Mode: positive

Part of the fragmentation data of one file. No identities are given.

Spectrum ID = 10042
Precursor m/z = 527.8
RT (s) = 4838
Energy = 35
ProductMz    Relative
322.6        437
387.6        209
395.1        224
447.1        201
453.5        236
460.7        355
461.6        999
469.5        405
483.3        235
484.7        254
508.9        621
510.0        374
512.1        215
513.4        344
516.4        882
517.8        374
518.7        362
519.6        190

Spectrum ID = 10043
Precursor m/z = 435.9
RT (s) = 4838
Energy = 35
ProductMz    Relative
191.0        737
323.1        244
332.0        235
345.9        879
358.3        719
363.4        420
391.2        309
392.9        252
400.1        826
412.8        199
417.3        433
418.2        999
419.3        210
421.6        207
424.5        280
426.8        721
427.7        251
436.2        244

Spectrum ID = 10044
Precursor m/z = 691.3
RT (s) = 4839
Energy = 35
ProductMz    Relative
522.5        197
565.6        166
601.7        173
614.8        191
621.6        171
626.6        227
632.1        245
647.7        572
648.4        215
672.7        999
673.5        211
674.5        258
675.3        377
676.0        341
678.3        348
679.1        306
681.6        311
682.4        446

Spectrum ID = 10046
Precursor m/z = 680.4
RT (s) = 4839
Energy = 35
ProductMz    Relative
262.2        387
542.3        478
546.5        354
555.1        365
566.4        477
570.8        905
588.0        368
596.2        536
597.2        564
600.4        722
604.5        340
605.6        999
606.8        748
610.4        356
613.8        287
619.1        347
662.4        309
667.9        286

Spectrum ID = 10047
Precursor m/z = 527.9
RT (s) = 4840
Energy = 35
ProductMz    Relative
446.9        437
455.8        434
460.8        999
461.8        500
484.1        476
484.8        608
486.4        414
508.5        525
509.3        644
510.3        593
511.5        732
512.8        451
515.8        983
516.5        471
517.9        517
518.6        788
520.1        331
527.9        454

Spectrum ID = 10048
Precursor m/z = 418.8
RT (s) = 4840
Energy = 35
ProductMz    Relative
134.9        97
191.0        106
209.1        172
227.1        77
251.2        65
343.2        45
346.5        48
358.2        73
374.1        84
376.2        999
377.4        92
389.9        61
391.8        75
400.4        186
401.4        126
409.7        86
412.4        48
419.0        47

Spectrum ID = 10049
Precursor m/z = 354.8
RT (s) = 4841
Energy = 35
ProductMz    Relative
267.1        165
282.9        251
283.9        187
285.0        695
300.8        151
310.8        414
314.0        156
327.0        409
328.6        237
332.0        429
336.2        297
337.1        195
343.4        156
344.7        504
348.5        153
349.4        168
354.4        201
355.1        999

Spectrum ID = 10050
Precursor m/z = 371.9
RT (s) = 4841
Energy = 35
ProductMz    Relative
298.2        192
301.5        182
311.4        233
314.0        182
327.1        228
328.1        373
329.4        261
335.3        185
344.8        236
347.8        301
348.9        241
353.1        576
354.1        578
355.1        255
360.1        347
362.8        185
365.6        284
371.7        999

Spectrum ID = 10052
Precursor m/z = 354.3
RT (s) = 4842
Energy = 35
ProductMz    Relative
280.0        392
298.1        365
308.7        370
310.1        705
310.9        546
313.0        464
326.8        898
328.0        413
329.0        488
330.0        368
330.9        632
331.8        319
335.4        328
336.1        728
337.1        288
342.2        535
344.8        946
353.9        999

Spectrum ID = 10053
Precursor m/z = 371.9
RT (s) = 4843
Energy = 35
ProductMz    Relative
283.9        197
301.4        238
302.0        192
313.1        268
314.0        252
315.2        225
328.0        276
329.8        187
345.9        288
348.7        323
353.2        462
354.2        498
359.8        185
362.5        758
363.7        222
365.3        188
369.3        211
371.6        999

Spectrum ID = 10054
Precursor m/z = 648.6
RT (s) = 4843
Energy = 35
ProductMz    Relative
343.2        313
411.3        323
428.3        151
439.1        198
456.7        296
466.0        230
521.5        140
530.0        470
568.5        125
585.4        178
586.4        638
603.4        134
605.5        114
630.4        355
631.5        164
636.4        999
638.3        150
639.1        157

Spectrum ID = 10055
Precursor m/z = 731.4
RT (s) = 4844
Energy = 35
ProductMz    Relative
328.1        179
395.2        167
407.4        429
413.2        136
423.3        86
441.3        242
518.5        84
536.4        999
538.3        89
555.4        171
615.3        143
623.9        621
649.4        478
665.7        80
666.4        220
712.8        164
713.5        296
722.0        171

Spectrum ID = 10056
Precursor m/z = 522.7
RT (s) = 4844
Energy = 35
ProductMz    Relative
389.4        219
439.6        147
451.8        112
453.4        225
457.0        132
461.9        200
463.1        140
478.2        140
479.1        265
502.6        140
504.2        266
505.3        683
506.2        437
508.3        128
511.1        999
513.8        345
514.4        124
523.0        138

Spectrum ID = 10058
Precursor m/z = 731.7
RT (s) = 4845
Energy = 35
ProductMz    Relative
328.2        224
395.4        138
407.3        447
413.3        150
441.3        286
511.2        110
536.4        999
537.4        149
538.3        112
555.4        170
615.5        179
623.9        498
624.6        132
649.3        461
666.4        250
713.3        189
714.1        122
722.2        227

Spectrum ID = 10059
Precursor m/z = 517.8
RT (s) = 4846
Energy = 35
ProductMz    Relative
445.0        136
445.8        200
447.1        251
451.4        138
454.1        348
457.1        176
473.2        106
474.0        191
475.2        215
499.4        219
500.2        999
501.6        204
502.4        153
503.3        231
506.4        531
508.0        189
509.0        105
517.7        194

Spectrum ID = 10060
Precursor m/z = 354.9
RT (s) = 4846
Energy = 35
ProductMz    Relative
267.1        184
282.0        147
282.9        166
284.9        976
310.2        195
310.9        435
312.9        175
314.0        138
326.8        177
328.7        384
330.7        138
331.8        501
336.1        301
337.1        317
344.9        481
351.6        160
352.7        140
354.7        999

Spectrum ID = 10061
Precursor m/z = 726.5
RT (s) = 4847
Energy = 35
ProductMz    Relative
541.8        253
581.9        190
594.4        189
613.5        179
615.8        191
617.9        250
637.1        215
647.5        183
655.9        185
661.9        601
670.4        179
682.2        638
706.6        197
707.7        349
708.7        999
710.5        397
714.8        302
726.4        210

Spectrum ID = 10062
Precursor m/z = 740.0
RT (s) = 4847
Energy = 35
ProductMz    Relative
554.5        216
574.3        229
579.3        234
591.0        401
656.9        340
674.4        220
675.5        183
679.8        191
681.2        239
695.0        322
695.6        364
721.8        999
722.4        397
724.6        873
727.4        591
728.6        375
730.1        198
730.8        230

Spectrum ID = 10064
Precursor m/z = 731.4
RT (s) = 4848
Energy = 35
ProductMz    Relative
260.3        101
328.2        273
395.3        149
407.4        486
413.4        150
423.2        125
441.2        270
510.7        181
536.3        999
537.6        115
538.4        111
555.4        188
615.3        161
624.1        492
649.5        453
666.4        298
713.6        262
721.8        115

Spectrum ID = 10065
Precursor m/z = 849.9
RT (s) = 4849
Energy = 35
ProductMz    Relative
597.1        960
605.8        679
653.2        600
714.8        999
719.8        507
737.2        526
758.9        529
762.9        966
767.2        932
785.7        757
787.1        790
830.2        735
831.7        882
832.5        746
833.6        635
834.6        580
838.2        553
839.3        493

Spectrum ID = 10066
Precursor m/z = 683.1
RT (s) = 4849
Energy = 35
ProductMz    Relative
356.9        479
438.5        441
521.1        204
539.0        198
568.2        220
594.2        343
608.9        213
613.4        216
621.8        286
638.4        642
639.1        290
640.6        393
664.5        478
665.4        391
667.6        999
670.6        461
673.3        249
673.9        218

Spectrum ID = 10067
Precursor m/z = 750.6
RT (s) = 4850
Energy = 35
ProductMz    Relative
354.2        242
422.2        237
467.3        294
468.3        244
475.4        445
485.3        434
565.2        186
661.7        424
665.6        768
685.8        305
730.4        223
732.3        519
733.1        391
734.0        336
735.3        500
736.8        191
738.2        349
741.4        999

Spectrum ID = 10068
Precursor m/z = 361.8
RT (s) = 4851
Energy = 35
ProductMz    Relative
287.9        133
290.0        141
305.8        182
316.9        480
317.9        999
318.9        465
319.9        133
334.2        184
335.1        303
335.8        253
336.7        124
338.7        204
343.0        410
344.0        577
352.9        155
356.5        303
358.6        246
361.8        559

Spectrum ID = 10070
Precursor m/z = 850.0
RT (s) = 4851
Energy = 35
ProductMz    Relative
262.2        476
597.3        634
601.6        557
653.2        638
703.3        843
710.7        580
714.5        488
715.3        866
719.8        678
728.7        642
739.3        450
767.7        940
788.0        554
789.7        662
831.4        475
832.8        647
833.8        999
835.9        540

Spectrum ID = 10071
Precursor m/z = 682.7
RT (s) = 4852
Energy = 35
ProductMz    Relative
356.9        275
467.2        208
574.2        232
601.4        358
604.6        285
607.8        239
609.7        412
638.5        343
662.7        300
664.7        679
665.3        346
666.6        880
667.5        999
670.3        562
671.2        759
672.5        214
673.7        471
683.0        228

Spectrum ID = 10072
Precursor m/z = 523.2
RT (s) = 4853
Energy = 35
ProductMz    Relative
389.6        247
407.6        230
409.2        273
434.4        222
450.3        204
451.6        209
453.7        353
457.5        330
504.4        375
505.5        999
506.3        644
507.2        278
508.4        315
511.4        961
512.3        286
513.4        387
516.6        273
522.9        230

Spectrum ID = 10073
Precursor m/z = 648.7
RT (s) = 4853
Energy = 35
ProductMz    Relative
228.1        273
343.3        418
411.2        335
439.2        232
456.6        298
466.0        305
521.2        466
530.1        388
566.3        178
568.3        169
585.3        272
586.4        474
630.4        281
632.6        284
634.9        204
636.5        999
637.2        184
638.4        176

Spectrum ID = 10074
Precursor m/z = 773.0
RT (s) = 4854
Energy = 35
ProductMz    Relative
263.2        179
388.3        202
501.5        205
597.6        172
614.6        323
615.6        163
619.8        275
627.9        622
628.6        999
697.1        155
727.8        458
729.9        146
753.9        166
754.7        190
755.6        162
756.6        190
758.8        170
760.6        361

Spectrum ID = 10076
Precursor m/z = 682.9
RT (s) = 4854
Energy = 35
ProductMz    Relative
545.3        447
556.6        175
564.8        585
593.3        408
601.1        247
602.7        324
604.6        293
609.7        193
612.3        220
622.3        915
639.0        187
664.5        772
665.7        317
667.2        244
670.5        999
671.2        426
672.0        355
673.6        553

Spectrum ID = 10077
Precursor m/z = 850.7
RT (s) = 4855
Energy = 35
ProductMz    Relative
574.9        227
602.8        508
619.4        451
653.7        180
658.4        216
715.1        237
715.7        211
726.4        191
728.2        229
767.9        300
779.9        223
787.8        296
831.6        494
832.4        458
834.9        747
838.0        387
839.0        999
839.9        334

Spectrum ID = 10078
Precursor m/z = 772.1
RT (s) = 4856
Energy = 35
ProductMz    Relative
388.1        246
614.3        270
628.0        415
653.3        199
708.6        237
727.1        404
728.1        360
728.8        235
751.5        333
753.6        573
754.5        409
756.6        221
757.9        247
758.5        391
759.7        999
760.6        281
762.2        335
763.0        343

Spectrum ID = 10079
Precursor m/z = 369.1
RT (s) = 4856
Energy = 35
ProductMz    Relative
297.2        224
324.4        309
325.2        295
325.8        270
326.9        286
327.8        334
328.9        208
330.8        227
341.1        351
345.1        574
347.0        238
350.6        779
351.3        332
356.6        207
362.3        306
366.1        243
366.8        296
368.9        999

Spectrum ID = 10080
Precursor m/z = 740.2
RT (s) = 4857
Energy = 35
ProductMz    Relative
588.2        668
590.7        650
615.9        693
668.0        513
675.3        529
677.7        999
695.4        519
698.3        487
721.5        807
722.3        891
723.7        478
724.6        938
725.4        477
726.6        925
727.8        797
728.8        494
730.0        518
731.1        599

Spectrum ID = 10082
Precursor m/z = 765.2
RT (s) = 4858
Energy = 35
ProductMz    Relative
260.3        177
268.2        570
286.1        175
315.2        126
381.1        999
382.2        113
388.4        250
399.2        662
475.4        983
476.5        156
513.3        581
514.3        115
565.4        338
566.0        159
622.2        232
643.4        174
746.9        255
747.7        250

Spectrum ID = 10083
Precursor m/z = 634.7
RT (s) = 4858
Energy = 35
ProductMz    Relative
277.1        208
401.7        241
522.7        251
565.5        206
573.5        238
575.5        582
590.5        249
591.4        256
615.5        519
616.4        999
617.2        691
618.4        349
619.4        266
621.2        576
622.5        419
623.4        204
625.4        234
626.0        299

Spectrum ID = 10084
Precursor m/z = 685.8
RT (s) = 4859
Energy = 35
ProductMz    Relative
359.9        208
475.8        190
546.1        350
555.6        443
606.4        302
615.4        280
619.7        332
642.8        543
660.6        217
665.9        213
667.4        999
668.5        434
669.3        447
670.1        894
670.9        684
673.1        525
674.6        203
676.2        319

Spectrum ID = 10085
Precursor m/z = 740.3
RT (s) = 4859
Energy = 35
ProductMz    Relative
581.0        326
588.6        353
591.0        229
615.9        518
626.2        219
627.8        247
680.7        296
695.6        374
720.2        222
721.4        830
722.6        639
723.6        346
724.6        634
725.3        767
726.5        529
727.8        999
728.8        561
730.5        469

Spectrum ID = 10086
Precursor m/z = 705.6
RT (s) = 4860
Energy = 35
ProductMz    Relative
459.5        219
566.2        164
575.2        170
590.4        160
618.4        293
624.9        181
632.1        405
632.9        253
633.7        306
636.5        467
661.2        312
687.2        999
688.2        512
689.4        411
692.9        266
694.4        539
695.5        282
696.3        792

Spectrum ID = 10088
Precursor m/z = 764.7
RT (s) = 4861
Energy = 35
ProductMz    Relative
260.2        171
268.1        638
286.2        208
315.2        116
352.9        137
381.2        992
388.5        276
399.1        739
475.5        999
476.5        117
495.4        116
508.7        111
513.2        712
565.6        491
621.9        223
643.5        167
746.6        99
747.3        443

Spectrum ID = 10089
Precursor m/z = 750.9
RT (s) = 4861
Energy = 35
ProductMz    Relative
353.1        328
354.2        241
422.3        308
467.3        295
468.2        343
475.5        668
485.2        598
565.6        410
661.6        625
665.4        999
686.4        230
732.1        626
733.2        646
734.6        197
738.3        216
739.4        240
740.9        466
741.7        321

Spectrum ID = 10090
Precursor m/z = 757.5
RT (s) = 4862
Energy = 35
ProductMz    Relative
288.4        143
643.4        238
650.6        171
685.7        175
691.8        262
697.4        144
713.1        178
714.2        152
737.9        161
738.9        306
739.6        999
740.5        396
741.8        165
742.9        317
744.1        149
745.8        454
747.9        460
748.7        318

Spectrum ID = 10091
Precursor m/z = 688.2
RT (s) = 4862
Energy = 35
ProductMz    Relative
345.5        355
431.5        248
460.3        741
571.6        171
597.1        204
603.2        181
622.4        270
643.3        250
647.5        242
660.5        191
669.5        985
670.3        999
671.2        243
673.0        198
675.5        223
676.2        249
679.0        280
679.8        206

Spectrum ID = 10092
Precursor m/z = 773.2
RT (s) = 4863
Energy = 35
ProductMz    Relative
235.0        137
263.0        130
388.4        209
501.4        188
614.7        203
615.7        150
620.1        200
628.1        418
628.7        999
634.5        172
685.2        245
728.1        317
729.4        134
754.5        400
758.2        303
760.6        316
761.4        158
763.8        217

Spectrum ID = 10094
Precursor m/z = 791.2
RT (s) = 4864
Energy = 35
ProductMz    Relative
561.7        102
583.3        133
644.6        146
661.7        124
674.6        84
717.5        124
718.3        214
726.2        129
727.2        87
730.3        87
745.0        174
745.6        130
769.6        159
772.9        595
773.6        339
775.3        205
776.2        999
782.2        155

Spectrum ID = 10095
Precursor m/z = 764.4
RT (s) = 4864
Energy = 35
ProductMz    Relative
260.3        179
268.1        657
286.1        147
315.2        94
352.9        116
371.4        96
381.2        999
388.3        235
399.1        701
475.5        947
495.3        95
513.2        634
565.5        411
610.5        106
621.9        184
643.4        196
656.9        113
747.0        458

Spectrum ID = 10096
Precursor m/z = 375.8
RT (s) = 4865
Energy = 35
ProductMz    Relative
264.8        221
267.0        182
300.8        227
302.9        226
303.9        276
317.3        207
330.6        629
331.7        999
332.6        229
348.9        179
349.8        237
357.1        860
358.3        724
361.5        183
363.9        429
366.7        320
372.7        187
375.6        857

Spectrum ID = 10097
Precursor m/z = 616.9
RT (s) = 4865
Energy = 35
ProductMz    Relative
487.1        207
496.6        213
501.6        415
503.2        306
538.6        305
541.9        631
557.5        229
559.6        342
562.0        243
573.1        210
574.0        825
598.5        747
599.4        255
601.4        263
604.5        262
605.6        415
606.8        341
608.2        999

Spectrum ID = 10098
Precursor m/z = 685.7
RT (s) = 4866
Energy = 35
ProductMz    Relative
534.2        192
546.5        260
547.8        267
549.3        251
550.0        248
554.8        166
610.5        174
616.0        279
626.1        210
641.5        205
666.0        332
667.4        929
668.3        174
669.2        476
670.7        732
672.6        319
673.6        775
676.0        999

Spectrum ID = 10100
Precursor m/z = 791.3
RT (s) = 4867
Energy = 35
ProductMz    Relative
561.3        85
574.5        91
583.6        169
644.5        121
661.6        133
674.2        97
709.1        125
717.8        199
718.7        177
726.3        100
727.2        104
745.0        152
745.6        120
769.6        168
773.3        999
775.9        913
776.6        306
782.0        146

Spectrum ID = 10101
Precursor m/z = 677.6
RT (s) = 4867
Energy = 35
ProductMz    Relative
472.5        188
521.2        201
564.7        287
589.9        213
592.8        271
603.3        243
606.6        271
623.8        182
632.7        271
633.7        247
659.4        999
660.3        737
661.3        480
662.3        476
665.1        325
668.1        644
668.8        239
670.6        331

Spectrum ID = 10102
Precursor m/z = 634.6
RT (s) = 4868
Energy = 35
ProductMz    Relative
249.1        172
277.1        182
333.9        173
401.4        129
469.1        321
497.2        440
552.4        188
557.9        138
560.3        148
561.6        133
565.2        378
574.0        130
590.8        226
616.3        999
617.1        257
618.6        579
622.2        260
625.3        150

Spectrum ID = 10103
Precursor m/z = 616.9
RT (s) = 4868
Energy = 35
ProductMz    Relative
499.8        561
541.3        299
543.8        711
545.7        470
553.7        392
557.7        403
572.1        464
574.4        346
575.6        636
576.6        427
598.3        999
599.3        309
601.1        483
601.8        622
604.6        674
606.0        734
607.3        907
616.7        455

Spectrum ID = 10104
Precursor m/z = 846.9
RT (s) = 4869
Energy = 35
ProductMz    Relative
634.4        242
707.6        280
717.9        284
722.3        318
735.5        320
784.8        270
802.5        523
805.6        247
808.3        193
827.7        482
828.8        999
829.7        305
830.7        954
831.7        473
832.4        332
833.2        701
834.4        726
835.8        761

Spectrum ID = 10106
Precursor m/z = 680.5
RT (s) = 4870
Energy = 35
ProductMz    Relative
565.9        205
607.1        316
614.1        235
615.2        266
616.4        368
619.1        446
623.4        223
635.5        282
638.5        385
660.2        449
661.6        601
662.6        559
663.3        504
665.1        999
668.0        397
669.0        755
670.6        475
671.2        539

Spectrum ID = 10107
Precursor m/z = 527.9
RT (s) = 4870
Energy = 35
ProductMz    Relative
437.0        196
452.3        201
453.7        177
455.6        166
460.7        514
461.7        408
465.5        170
469.4        173
471.0        168
484.4        436
508.5        300
509.5        201
510.7        208
512.4        164
513.5        198
516.1        999
518.0        633
518.9        409

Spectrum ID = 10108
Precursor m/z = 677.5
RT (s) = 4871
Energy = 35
ProductMz    Relative
447.3        123
563.4        154
565.7        174
604.1        390
610.2        182
613.8        278
619.3        262
620.4        157
632.6        282
633.3        129
656.9        306
658.8        375
659.6        153
660.7        431
665.0        999
665.9        294
667.9        270
668.8        442

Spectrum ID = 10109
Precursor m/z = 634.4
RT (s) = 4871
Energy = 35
ProductMz    Relative
488.8        189
527.9        259
549.2        243
565.7        200
569.7        441
574.5        211
578.9        190
590.8        337
613.5        236
615.6        576
616.6        999
617.9        317
618.6        253
622.0        902
622.7        223
625.0        273
625.7        187
634.1        246

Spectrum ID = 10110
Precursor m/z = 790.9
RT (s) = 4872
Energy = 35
ProductMz    Relative
561.4        113
574.4        78
583.3        135
644.5        170
652.6        78
661.6        139
708.9        119
717.3        151
718.2        328
724.5        82
726.7        138
745.1        190
770.0        84
772.8        900
773.6        159
775.4        594
776.1        999
782.0        150

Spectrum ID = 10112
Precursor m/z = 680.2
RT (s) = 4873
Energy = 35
ProductMz    Relative
607.0        406
609.8        331
614.6        208
615.9        281
616.9        214
617.7        202
636.1        664
637.5        230
660.5        362
661.6        641
662.5        636
664.4        999
665.2        251
667.0        237
667.7        324
668.9        312
670.8        479
671.6        225

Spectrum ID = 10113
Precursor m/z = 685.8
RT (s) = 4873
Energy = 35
ProductMz    Relative
570.2        285
604.3        270
613.5        250
620.8        478
622.3        229
623.6        325
627.2        530
628.0        290
666.6        687
667.6        903
668.4        425
669.3        439
670.1        234
670.7        419
672.7        999
673.5        945
674.9        411
676.1        595

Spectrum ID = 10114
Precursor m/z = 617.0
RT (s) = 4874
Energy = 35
ProductMz    Relative
490.0        318
500.4        223
535.0        224
537.2        436
546.5        213
552.4        352
555.8        183
566.8        138
572.4        321
573.5        186
574.2        159
592.0        140
598.5        999
599.6        781
601.9        500
604.2        416
607.3        181
616.8        223

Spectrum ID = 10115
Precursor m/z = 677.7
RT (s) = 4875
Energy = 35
ProductMz    Relative
448.8        353
481.7        292
503.9        278
508.4        266
563.3        304
564.5        402
586.9        296
609.3        373
633.2        278
635.3        511
659.7        999
660.6        612
661.3        341
662.0        348
663.0        282
665.7        599
666.9        535
668.0        272

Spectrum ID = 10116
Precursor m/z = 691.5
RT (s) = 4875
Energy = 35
ProductMz    Relative
528.3        231
609.1        349
618.7        260
625.8        239
627.4        520
629.4        245
631.9        239
646.5        378
648.0        390
672.8        464
673.5        305
674.3        800
675.0        223
676.2        834
677.3        232
678.9        999
679.7        251
682.1        525

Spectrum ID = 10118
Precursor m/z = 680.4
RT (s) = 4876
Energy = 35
ProductMz    Relative
262.2        438
542.2        425
546.5        659
555.4        465
566.4        408
570.6        653
590.5        404
597.1        679
600.6        419
603.2        459
605.2        737
606.1        999
606.8        760
609.1        498
612.8        434
618.5        712
662.2        681
667.9        438

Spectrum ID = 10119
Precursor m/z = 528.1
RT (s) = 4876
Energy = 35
ProductMz    Relative
283.6        76
322.5        145
381.3        81
382.6        152
396.9        283
446.8        129
447.4        67
451.9        171
460.7        999
461.4        469
484.6        239
508.2        174
509.2        120
510.1        72
511.8        129
515.9        504
516.6        141
518.2        102

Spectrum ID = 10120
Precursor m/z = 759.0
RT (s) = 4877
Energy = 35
ProductMz    Relative
588.6        324
613.6        295
616.2        436
642.6        203
685.4        275
686.2        351
687.6        370
695.1        277
714.7        235
738.9        331
740.6        919
741.6        382
742.6        520
743.4        280
745.6        467
746.7        490
747.7        507
749.6        999

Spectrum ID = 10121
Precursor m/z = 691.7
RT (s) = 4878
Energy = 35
ProductMz    Relative
580.5        225
602.0        243
611.2        185
619.4        328
622.6        165
625.6        161
626.4        416
647.7        315
649.0        297
673.0        638
673.8        999
674.5        514
675.7        613
677.1        231
677.9        176
679.6        352
681.5        461
682.3        498

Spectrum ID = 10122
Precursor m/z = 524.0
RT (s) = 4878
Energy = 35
ProductMz    Relative
336.2        306
364.2        742
409.1        343
450.6        478
453.6        274
455.7        246
478.9        260
479.6        300
481.3        276
505.2        999
506.2        976
507.1        274
509.9        360
511.5        780
512.7        444
513.5        303
514.6        816
515.8        512

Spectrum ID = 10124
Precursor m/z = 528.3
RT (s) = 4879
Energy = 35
ProductMz    Relative
322.6        59
382.8        110
396.6        185
446.7        113
452.1        126
455.4        61
460.8        999
461.8        99
483.4        86
508.4        83
509.8        101
510.4        63
511.7        117
513.1        72
514.5        59
515.8        403
518.2        130
521.9        130

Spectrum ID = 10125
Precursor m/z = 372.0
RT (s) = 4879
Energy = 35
ProductMz    Relative
283.8        254
313.5        281
314.2        234
315.9        269
327.9        710
329.9        247
330.8        252
345.0        364
347.8        238
348.7        431
353.3        612
354.2        560
355.1        245
357.1        382
362.2        464
363.0        319
366.8        448
371.9        999

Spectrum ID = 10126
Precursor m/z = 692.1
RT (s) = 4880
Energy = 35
ProductMz    Relative
499.0        150
562.0        223
580.6        142
583.2        151
601.5        149
611.2        232
616.0        181
617.9        322
633.6        244
647.6        156
649.3        181
673.5        800
674.5        535
676.6        513
678.2        337
679.6        999
682.1        326
682.9        172

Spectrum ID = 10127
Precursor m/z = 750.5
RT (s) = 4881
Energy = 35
ProductMz    Relative
370.1        235
440.3        263
467.3        312
468.3        358
475.5        879
485.4        374
508.4        324
565.4        820
622.0        243
661.6        658
665.4        999
732.1        291
733.0        721
734.1        298
734.9        282
735.6        263
741.0        323
741.6        278

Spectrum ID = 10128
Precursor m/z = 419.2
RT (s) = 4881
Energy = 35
ProductMz    Relative
135.0        137
173.1        128
191.1        114
209.0        290
216.2        211
227.1        437
347.4        111
359.3        130
361.2        209
375.0        278
376.2        999
377.2        213
393.7        131
400.5        274
401.4        637
402.4        228
409.6        131
419.0        162

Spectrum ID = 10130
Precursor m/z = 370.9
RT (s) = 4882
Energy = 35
ProductMz    Relative
284.1        191
301.0        260
310.3        314
315.1        255
327.0        322
332.8        173
342.7        306
344.6        349
347.8        326
352.2        661
353.1        755
354.4        221
355.2        366
358.6        281
361.0        404
365.8        301
368.1        169
371.0        999
